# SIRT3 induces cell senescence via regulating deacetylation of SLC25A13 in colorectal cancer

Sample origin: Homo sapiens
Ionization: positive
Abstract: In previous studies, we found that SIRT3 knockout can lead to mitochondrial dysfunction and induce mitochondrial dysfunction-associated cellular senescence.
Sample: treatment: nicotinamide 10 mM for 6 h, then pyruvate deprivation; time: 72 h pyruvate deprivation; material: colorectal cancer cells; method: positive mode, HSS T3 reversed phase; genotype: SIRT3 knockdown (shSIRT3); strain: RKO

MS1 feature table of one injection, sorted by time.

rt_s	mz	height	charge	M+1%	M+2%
619	779.6043	3.1e5	-	-	-
620	316.2828	1.9e6	-	-	-
620	1048.5683	5.1e5	-	-	-
620	839.0556	4.4e5	-	-	-
620	112.9666	4.0e5	-	-	-
620	1049.8206	3.9e5	-	-	-
621	335.1041	4.9e6	1	19	-
621	160.0419	3.7e6	-	-	-
621	254.2464	2.6e6	-	-	-
621	176.0698	2.3e6	1	12	-
621	1049.0698	1.2e6	-	-	-
621	262.1060	1.1e6	-	-	-
621	839.4571	1.1e6	-	-	-
621	839.2562	1.0e6	-	-	-
621	1048.8191	1.0e6	2	85	-
621	357.0859	9.2e5	-	-	-
621	1049.5711	7.2e5	-	-	-
621	216.1009	5.8e5	-	-	-
621	302.2133	5.2e5	-	-	-
621	114.0371	5.1e5	-	-	-
621	153.1267	4.5e5	-	-	-
621	99.5122	1.2e6	-	-	-
621	288.2517	1.2e6	-	-	-
621	337.1939	4.3e5	-	-	-
622	529.3681	2.7e6	1	27	-
622	606.3389	4.5e5	-	-	-
623	198.1843	5.0e6	1	15	-
623	180.1738	3.5e6	1	16	-
623	163.1473	1.5e6	-	-	-
623	208.1685	1.3e6	-	-	-
623	181.1578	1.0e6	-	-	-
623	282.1450	7.8e5	-	-	-
623	209.1526	5.1e5	-	-	-
623	306.2080	4.9e5	-	-	-
623	256.1315	4.3e5	-	-	-
623	138.1271	3.7e5	-	-	-
623	97.5144	3.7e5	-	-	-
623	173.1316	3.6e5	-	-	-
623	227.1765	3.4e5	-	-	-
623	121.1008	3.3e5	-	-	-
624	289.2470	3.2e6	1	17	-
624	382.1521	1.9e6	1	19	-
624	509.3538	1.3e6	-	-	-
624	245.1736	1.1e6	-	-	-
624	153.9926	8.3e5	-	-	-
624	227.1631	5.6e5	-	-	-
624	124.1117	5.3e5	-	-	-
624	84.0823	4.7e5	-	-	-
624	214.1428	3.6e5	-	-	-
624	500.1822	3.4e5	-	-	-
625	200.2363	2.1e6	1	13	-
625	255.2497	5.1e5	-	-	-
625	125.0957	4.8e5	-	-	-
625	118.0496	4.6e5	-	-	-
625	138.9947	4.5e5	-	-	-
626	414.3302	2.4e6	1	26	-
626	418.3868	1.3e6	-	-	-
626	334.2933	5.3e5	-	-	-
627	462.3400	1.4e6	1	21	-
627	180.1010	9.7e5	-	-	-
627	258.2777	9.5e5	-	-	-
627	169.0487	3.2e5	-	-	-
630	250.1107	2.6e6	1	12	-
630	115.9638	1.0e6	-	-	-
630	346.3297	6.6e5	-	-	-
630	257.1305	5.6e5	-	-	-
630	273.1251	5.4e5	-	-	-
630	484.3009	5.3e5	-	-	-
630	260.2360	4.0e5	-	-	-
630	222.1113	3.6e5	-	-	-
631	304.2829	1.9e6	-	-	-
631	528.1773	1.9e6	1	33	-
631	276.2671	1.1e6	1	17	-
631	214.2518	9.0e5	-	-	-
631	169.0600	8.5e5	-	-	-
631	151.1110	4.7e5	-	-	-
631	550.1591	3.3e5	-	-	-
632	687.2115	1.7e6	1	43	12
632	353.1145	6.7e5	-	-	-
632	332.2776	3.0e5	-	-	-
633	445.1834	2.4e6	1	26	-
633	110.5216	1.0e6	-	-	-
633	467.1654	6.9e5	-	-	-
633	322.1523	5.3e5	-	-	-
633	490.2408	4.1e5	-	-	-
634	169.1215	3.9e5	-	-	-
634	133.1007	3.5e5	-	-	-
635	728.4693	7.9e5	-	-	-
635	194.1167	7.5e5	-	-	-
636	431.2042	2.6e6	1	27	-
636	448.2305	1.8e6	1	25	-
636	476.2619	1.6e6	1	31	-
636	453.1859	8.3e5	1	31	-
636	112.5194	6.4e5	-	-	-
636	480.3422	4.6e5	-	-	-
636	469.1598	4.3e5	-	-	-
636	203.1268	3.9e5	-	-	-
636	155.1059	3.5e5	-	-	-
636	137.0591	3.4e5	-	-	-
636	343.2394	3.3e5	-	-	-
